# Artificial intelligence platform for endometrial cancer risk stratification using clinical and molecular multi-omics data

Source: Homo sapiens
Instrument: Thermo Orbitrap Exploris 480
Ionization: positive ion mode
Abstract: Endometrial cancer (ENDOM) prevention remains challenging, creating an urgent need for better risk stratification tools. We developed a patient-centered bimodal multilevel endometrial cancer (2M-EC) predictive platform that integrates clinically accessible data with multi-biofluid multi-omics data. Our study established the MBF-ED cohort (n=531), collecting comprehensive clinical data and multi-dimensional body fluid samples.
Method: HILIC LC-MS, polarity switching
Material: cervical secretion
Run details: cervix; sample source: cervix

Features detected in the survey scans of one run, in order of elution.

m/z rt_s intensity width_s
1079.704 555 2.3e5 3
714.726 555 7.7e5 7
857.170 555 6.1e5 5
952.520 555 4.8e5 8
1071.586 555 4.2e5 7
781.425 555 3.6e5 5
955.073 555 3.0e5 6
859.467 555 2.4e5 6
162.112 556 1.2e6 11
204.123 556 6.2e5 5
268.104 556 4.4e5 30
132.077 557 6.4e5 7
98.060 559 2.3e5 57
70.065 560 4.6e5 142
189.160 561 1.4e6 14
260.197 561 5.7e5 9
261.131 562 2.3e5 52
167.082 564 2.3e5 72
217.105 565 3.1e5 51
161.128 565 5.8e5 17
144.102 566 3.4e5 29
843.873 566 3.3e5 33
279.686 569 4.0e5 20
280.191 572 3.3e5 41
578.294 572 4.4e5 47
204.123 574 3.9e5 6
246.181 575 2.5e6 15
298.187 575 3.0e5 21
143.081 575 2.2e5 82
175.144 576 5.2e5 18
138.055 578 2.4e5 99
843.377 580 2.8e5 24
101.071 580 2.6e5 61
357.249 581 3.2e6 13
287.244 581 6.2e5 142
359.124 581 4.0e5 55
179.128 582 2.7e5 13
375.098 582 2.4e5 47
235.093 582 1.6e6 92
119.081 582 3.8e5 53
